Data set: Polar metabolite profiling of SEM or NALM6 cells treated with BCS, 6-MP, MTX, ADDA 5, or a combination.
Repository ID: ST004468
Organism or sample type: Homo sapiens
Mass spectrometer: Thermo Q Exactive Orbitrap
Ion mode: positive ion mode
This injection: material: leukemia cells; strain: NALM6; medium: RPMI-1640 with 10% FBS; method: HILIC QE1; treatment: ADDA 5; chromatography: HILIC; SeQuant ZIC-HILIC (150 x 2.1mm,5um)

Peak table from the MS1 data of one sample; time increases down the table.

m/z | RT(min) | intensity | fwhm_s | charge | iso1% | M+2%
433.040 | 5.47 | 1.7e5 | 23 | - | - | -
415.029 | 5.47 | 1.7e5 | 16 | - | - | -
161.092 | 5.47 | 1.6e5 | 24 | - | - | -
369.018 | 5.47 | 1.5e5 | 24 | - | - | -
294.081 | 5.47 | 1.4e5 | 18 | - | - | -
143.045 | 5.47 | 1.3e5 | 24 | - | - | -
393.128 | 5.47 | 1.3e5 | 26 | - | - | -
257.076 | 5.47 | 1.1e5 | 51 | - | - | -
148.097 | 5.47 | 1.1e5 | 32 | - | - | -
240.050 | 5.47 | 1.0e5 | 8 | - | - | -
306.118 | 5.47 | 9.7e4 | 19 | - | - | -
197.055 | 5.47 | 9.7e4 | 27 | - | - | -
187.071 | 5.47 | 9.5e4 | 40 | - | - | -
180.086 | 5.47 | 8.9e4 | 31 | - | - | -
211.071 | 5.47 | 8.8e4 | 8 | - | - | -
345.042 | 5.47 | 8.6e4 | 31 | - | - | -
227.066 | 5.47 | 8.5e4 | 19 | - | - | -
404.165 | 5.47 | 8.2e4 | 14 | - | - | -
266.172 | 5.47 | 7.8e4 | 13 | - | - | -
215.102 | 5.47 | 7.3e4 | 14 | - | - | -
313.102 | 5.47 | 7.2e4 | 16 | - | - | -
327.032 | 5.47 | 6.8e4 | 8 | - | - | -
437.011 | 5.47 | 6.5e4 | 11 | - | - | -
169.060 | 5.47 | 6.3e4 | 27 | - | - | -
252.047 | 5.50 | 2.7e5 | 21 | - | - | -
129.102 | 5.50 | 1.7e5 | 21 | - | - | -
152.043 | 5.50 | 1.6e5 | 29 | - | - | -
244.081 | 5.50 | 1.5e5 | 64 | - | - | -
200.183 | 5.50 | 1.3e5 | 264 | - | - | -
138.076 | 5.50 | 1.0e5 | 29 | - | - | -
249.108 | 5.50 | 8.6e4 | 19 | - | - | -
130.086 | 5.50 | 8.2e4 | 26 | - | - | -
253.081 | 5.50 | 7.6e4 | 19 | - | - | -
149.064 | 5.50 | 6.9e4 | 18 | - | - | -
146.081 | 5.50 | 6.8e4 | 24 | - | - | -
229.043 | 5.53 | 8.3e4 | 21 | - | - | -
399.177 | 5.53 | 5.9e4 | 24 | - | - | -
232.042 | 5.55 | 2.7e5 | 21 | - | - | -
210.060 | 5.55 | 2.3e5 | 18 | - | - | -
426.033 | 5.55 | 9.1e4 | 18 | - | - | -
209.076 | 5.55 | 7.4e4 | 13 | - | - | -
188.128 | 5.55 | 7.4e4 | 74 | - | - | -
239.066 | 5.55 | 7.0e4 | 45 | - | - | -
226.070 | 5.55 | 5.8e4 | 35 | - | - | -
264.071 | 5.55 | 5.7e4 | 14 | - | - | -
232.081 | 5.58 | 6.2e5 | 37 | - | - | -
124.080 | 5.58 | 3.4e5 | 10 | - | - | -
220.081 | 5.58 | 2.6e5 | 40 | - | - | -
214.032 | 5.58 | 2.2e5 | 18 | - | - | -
185.164 | 5.58 | 2.1e5 | 21 | - | - | -
366.066 | 5.58 | 1.6e5 | 21 | - | - | -
275.073 | 5.58 | 1.5e5 | 35 | - | - | -
384.077 | 5.58 | 1.4e5 | 18 | - | - | -
274.066 | 5.58 | 1.4e5 | 19 | - | - | -
389.032 | 5.58 | 1.2e5 | 18 | - | - | -
264.107 | 5.58 | 1.1e5 | 67 | - | - | -
316.064 | 5.58 | 9.7e4 | 19 | - | - | -
180.050 | 5.58 | 8.2e4 | 11 | - | - | -
225.086 | 5.58 | 7.9e4 | 21 | - | - | -
177.087 | 5.58 | 7.7e4 | 11 | - | - | -
338.044 | 5.58 | 6.4e4 | 14 | - | - | -
170.117 | 5.58 | 5.8e4 | 19 | - | - | -
144.138 | 5.58 | 5.8e4 | 43 | - | - | -
160.133 | 5.61 | 6.4e5 | 24 | - | - | -
134.117 | 5.61 | 1.8e5 | 19 | - | - | -
176.055 | 5.61 | 1.7e5 | 16 | - | - | -
218.065 | 5.61 | 1.4e5 | 23 | - | - | -
230.027 | 5.61 | 1.3e5 | 18 | - | - | -
153.053 | 5.61 | 9.5e4 | 10 | - | - | -
342.051 | 5.61 | 9.5e4 | 34 | - | - | -
194.044 | 5.61 | 9.4e4 | 39 | - | - | -
300.216 | 5.61 | 7.2e4 | 31 | - | - | -
129.066 | 5.61 | 7.0e4 | 39 | - | - | -
178.050 | 5.61 | 5.9e4 | 32 | - | - | -
182.044 | 5.63 | 9.3e4 | 27 | - | - | -
322.113 | 5.63 | 7.6e4 | 18 | - | - | -
116.106 | 5.63 | 7.4e4 | 48 | - | - | -
388.048 | 5.66 | 3.2e5 | 18 | - | - | -
263.087 | 5.66 | 2.8e5 | 8 | - | - | -
146.044 | 5.66 | 2.8e5 | 21 | - | - | -
444.043 | 5.66 | 1.7e5 | 19 | - | - | -
383.092 | 5.66 | 1.5e5 | 23 | - | - | -
190.012 | 5.66 | 6.4e4 | 14 | - | - | -
334.112 | 5.66 | 5.1e4 | 13 | - | - | -
348.055 | 5.69 | 1.0e5 | 18 | - | - | -
304.065 | 5.69 | 8.0e4 | 19 | - | - | -
72.081 | 5.71 | 4.6e5 | 21 | - | - | -
295.053 | 5.71 | 6.1e4 | 16 | - | - | -
128.107 | 5.71 | 5.5e4 | 13 | - | - | -
352.168 | 5.71 | 4.5e4 | 8 | - | - | -
240.109 | 5.74 | 3.4e5 | 27 | - | - | -
201.050 | 5.74 | 3.2e5 | 16 | - | - | -
134.081 | 5.74 | 2.8e5 | 18 | - | - | -
804.942 | 5.74 | 2.3e5 | 39 | - | - | -
123.096 | 5.74 | 1.3e5 | 16 | - | - | -
211.180 | 5.74 | 8.9e4 | 31 | - | - | -
284.074 | 5.74 | 6.6e4 | 13 | - | - | -
180.065 | 5.74 | 5.6e4 | 22 | - | - | -
282.115 | 5.74 | 4.2e4 | 19 | - | - | -
124.082 | 5.77 | 6.4e5 | 16 | - | - | -
179.125 | 5.77 | 2.8e5 | 34 | - | - | -
300.069 | 5.77 | 1.6e5 | 19 | - | - | -
154.990 | 5.77 | 8.8e4 | 37 | - | - | -
142.122 | 5.77 | 6.0e4 | 16 | - | - | -
198.149 | 5.77 | 5.4e4 | 10 | - | - | -
826.922 | 5.77 | 4.7e4 | 18 | - | - | -
166.072 | 5.82 | 4.4e5 | 37 | - | - | -
368.165 | 5.82 | 1.1e5 | 69 | - | - | -
805.944 | 5.82 | 1.0e5 | 27 | - | - | -
820.915 | 5.82 | 8.7e4 | 18 | - | - | -
104.107 | 5.82 | 5.8e4 | 24 | - | - | -
408.971 | 5.85 | 2.5e5 | 32 | 1 | 21 | -
424.944 | 5.85 | 6.0e4 | 18 | - | - | -
461.358 | 5.87 | 3.2e5 | 116 | - | - | -
386.162 | 5.87 | 2.9e5 | 137 | - | - | -
242.124 | 5.87 | 1.4e5 | 16 | - | - | -
173.164 | 5.87 | 1.3e5 | 10 | - | - | -
471.269 | 5.87 | 7.2e4 | 27 | - | - | -
226.158 | 5.87 | 5.9e4 | 14 | - | - | -
151.086 | 5.87 | 5.7e4 | 19 | - | - | -
75.075 | 5.90 | 3.1e5 | 34 | - | - | -
118.122 | 5.90 | 1.1e5 | 18 | - | - | -
158.092 | 5.90 | 8.5e4 | 16 | - | - | -
434.129 | 5.90 | 7.5e4 | 8 | - | - | -
371.170 | 5.90 | 6.7e4 | 27 | - | - | -
429.387 | 5.90 | 6.5e4 | 11 | - | - | -
128.143 | 5.90 | 6.4e4 | 10 | - | - | -
153.011 | 5.90 | 6.1e4 | 11 | - | - | -
664.456 | 5.90 | 5.5e4 | 11 | - | - | -
142.086 | 5.90 | 5.2e4 | 19 | - | - | -
442.938 | 5.90 | 5.1e4 | 11 | - | - | -
442.363 | 5.90 | 5.0e4 | 18 | - | - | -
139.086 | 5.90 | 4.7e4 | 18 | - | - | -
299.073 | 5.90 | 4.6e4 | 11 | - | - | -
520.262 | 5.90 | 4.3e4 | 13 | - | - | -
172.152 | 5.93 | 2.6e5 | 299 | - | - | -
121.081 | 5.93 | 2.4e5 | 32 | - | - | -
117.066 | 5.93 | 1.8e5 | 92 | - | - | -
157.133 | 5.93 | 1.0e5 | 99 | - | - | -
363.139 | 5.93 | 9.4e4 | 14 | - | - | -
202.108 | 5.93 | 8.6e4 | 35 | - | - | -
238.027 | 5.93 | 7.3e4 | 13 | - | - | -
241.117 | 5.93 | 6.9e4 | 16 | - | - | -
411.377 | 5.93 | 6.6e4 | 19 | - | - | -
150.091 | 5.93 | 6.3e4 | 13 | - | - | -
457.304 | 5.93 | 4.7e4 | 14 | - | - | -
116.067 | 5.95 | 3.0e5 | 26 | - | - | -
222.055 | 5.95 | 1.6e5 | 21 | - | - | -
525.280 | 5.95 | 1.4e5 | 58 | - | - | -
456.916 | 5.95 | 1.1e5 | 22 | - | - | -
858.896 | 5.95 | 1.0e5 | 18 | - | - | -
441.946 | 5.95 | 7.6e4 | 24 | - | - | -
331.208 | 5.95 | 5.9e4 | 14 | - | - | -
543.269 | 5.95 | 5.5e4 | 14 | - | - | -
320.078 | 5.95 | 5.0e4 | 8 | - | - | -
306.129 | 5.95 | 5.0e4 | 11 | - | - | -
317.141 | 5.95 | 4.9e4 | 21 | - | - | -
412.389 | 5.98 | 2.0e5 | 96 | - | - | -
176.139 | 5.98 | 1.3e5 | 24 | - | - | -
439.224 | 5.98 | 1.2e5 | 77 | - | - | -
477.166 | 5.98 | 6.0e4 | 24 | - | - | -
457.289 | 5.98 | 5.8e4 | 16 | - | - | -
181.014 | 5.98 | 5.7e4 | 10 | - | - | -
396.998 | 5.98 | 5.2e4 | 19 | - | - | -
336.325 | 5.98 | 5.0e4 | 13 | - | - | -
116.066 | 6.01 | 3.1e5 | 32 | - | - | -
167.048 | 6.01 | 1.2e5 | 24 | - | - | -
180.138 | 6.01 | 7.4e4 | 16 | - | - | -
435.219 | 6.04 | 5.1e5 | 120 | - | - | -
440.943 | 6.04 | 5.0e5 | 72 | - | - | -
229.154 | 6.04 | 3.2e5 | 21 | - | - | -
206.077 | 6.04 | 1.7e5 | 23 | - | - | -
141.138 | 6.04 | 1.6e5 | 14 | - | - | -
157.170 | 6.04 | 1.6e5 | 18 | - | - | -
503.230 | 6.04 | 1.5e5 | 98 | - | - | -
155.974 | 6.04 | 1.5e5 | 16 | - | - | -
196.003 | 6.04 | 1.5e5 | 13 | - | - | -
200.996 | 6.04 | 1.4e5 | 18 | - | - | -
485.219 | 6.04 | 8.7e4 | 34 | - | - | -
270.148 | 6.04 | 8.7e4 | 11 | - | - | -
174.997 | 6.04 | 8.5e4 | 31 | - | - | -
215.011 | 6.04 | 8.2e4 | 14 | - | - | -
169.977 | 6.04 | 8.0e4 | 16 | - | - | -
449.220 | 6.04 | 7.5e4 | 11 | - | - | -
365.025 | 6.04 | 5.5e4 | 16 | - | - | -
230.186 | 6.06 | 3.3e5 | 10 | - | - | -
370.167 | 6.06 | 2.8e5 | 130 | - | - | -
183.061 | 6.06 | 2.4e5 | 23 | - | - | -
199.998 | 6.06 | 1.8e5 | 16 | - | - | -
140.002 | 6.06 | 1.6e5 | 19 | - | - | -
116.076 | 6.06 | 1.4e5 | 24 | - | - | -
204.995 | 6.06 | 1.4e5 | 14 | - | - | -
209.003 | 6.06 | 1.1e5 | 6 | - | - | -
199.039 | 6.06 | 9.1e4 | 26 | - | - | -
195.005 | 6.06 | 8.0e4 | 16 | - | - | -
387.165 | 6.06 | 7.2e4 | 24 | - | - | -
85.028 | 6.06 | 7.0e4 | 13 | - | - | -
454.215 | 6.06 | 6.4e4 | 11 | - | - | -
208.990 | 6.06 | 5.0e4 | 10 | - | - | -
226.122 | 6.09 | 1.1e5 | 11 | - | - | -
